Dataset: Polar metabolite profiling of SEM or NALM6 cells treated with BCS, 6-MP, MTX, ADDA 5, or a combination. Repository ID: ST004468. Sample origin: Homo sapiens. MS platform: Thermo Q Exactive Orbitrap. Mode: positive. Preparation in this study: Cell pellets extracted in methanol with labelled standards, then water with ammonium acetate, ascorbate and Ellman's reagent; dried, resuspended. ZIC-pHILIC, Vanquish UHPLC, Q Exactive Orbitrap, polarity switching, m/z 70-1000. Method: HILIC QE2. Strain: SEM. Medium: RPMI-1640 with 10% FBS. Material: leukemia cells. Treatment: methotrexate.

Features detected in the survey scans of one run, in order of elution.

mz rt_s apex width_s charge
813.974 277 2.1e5 19 -
143.093 277 1.4e5 17 -
250.129 277 1.3e5 9 -
810.596 277 1.3e5 16 -
124.083 280 1.5e6 27 -
192.087 280 9.1e5 27 -
420.318 280 1.3e5 26 -
814.932 281 1.4e6 52 -
278.086 281 4.6e5 20 -
99.068 281 4.3e5 13 -
319.020 281 4.1e5 19 -
348.994 281 2.5e5 17 -
151.050 281 1.6e5 29 -
434.934 281 1.6e5 64 -
181.061 281 1.5e5 22 -
130.086 281 1.4e5 13 -
398.976 281 1.4e5 14 -
209.092 281 1.3e5 16 -
124.082 283 1.3e6 30 -
241.064 283 1.0e6 16 1
124.051 283 1.0e6 7 -
226.017 283 3.1e5 40 -
245.113 283 2.8e5 48 -
493.047 283 2.7e5 51 -
165.066 283 2.5e5 55 -
158.045 283 2.4e5 12 -
420.956 283 2.1e5 48 -
124.072 283 2.1e5 9 -
221.121 283 1.7e5 68 -
792.969 284 4.3e5 20 1
520.059 284 3.1e5 19 -
494.043 284 2.2e5 35 -
230.113 284 1.9e5 23 -
187.098 284 1.6e5 20 -
126.087 284 1.5e5 13 -
452.021 286 1.4e6 48 -
180.065 286 3.1e5 22 -
380.984 286 2.2e5 90 -
418.006 286 1.3e5 14 -
201.087 288 1.4e6 38 1
231.097 288 5.6e5 35 -
789.617 288 1.5e5 13 -
286.065 290 4.2e5 58 -
437.021 290 2.6e5 59 -
194.092 290 1.4e5 9 -
791.966 291 1.2e6 33 -
518.043 291 7.3e5 43 1
380.964 291 2.7e5 62 -
136.112 291 2.0e5 75 -
477.016 291 2.0e5 58 -
454.017 291 2.0e5 20 -
120.066 293 1.3e6 9 -
172.106 293 1.0e6 19 -
175.110 293 9.7e5 16 -
187.180 293 3.1e5 13 -
181.061 293 1.8e5 20 -
124.050 296 7.5e5 10 -
111.081 296 6.1e5 10 -
414.034 296 4.7e5 49 -
184.060 296 3.9e5 25 -
396.978 296 2.5e5 68 -
124.072 296 2.2e5 17 -
124.101 296 2.1e5 35 -
128.101 297 1.4e6 10 -
118.065 297 3.8e5 10 -
86.073 297 2.0e5 23 -
166.050 297 1.9e5 25 -
103.500 297 1.3e5 45 -
107.060 299 1.6e6 6 -
76.039 299 1.5e6 6 -
112.050 299 1.5e6 6 -
82.053 299 1.2e6 7 -
115.050 299 1.2e6 6 -
87.055 299 1.1e6 16 -
285.073 299 1.1e6 96 -
74.060 299 9.8e5 58 -
100.087 299 8.9e5 7 -
99.092 299 6.8e5 17 -
109.076 299 6.2e5 27 -
158.092 299 5.8e5 9 -
97.063 299 5.6e5 7 -
99.068 299 5.4e5 7 -
181.991 299 4.7e5 77 -
362.973 299 2.6e5 56 -
141.113 299 1.8e5 17 -
318.037 299 1.4e5 43 -
266.059 299 1.4e5 13 -
479.032 300 9.1e5 67 -
379.971 300 5.4e5 61 -
297.064 300 2.3e5 77 -
636.998 300 1.6e5 9 -
203.112 300 1.5e5 22 -
166.117 300 1.4e5 42 -
273.032 300 1.3e5 17 -
172.141 300 1.3e5 29 -
422.010 301 2.0e5 84 -
73.076 303 8.2e5 6 -
135.101 304 1.0e6 16 -
364.989 304 7.4e5 90 -
183.076 304 4.7e5 23 -
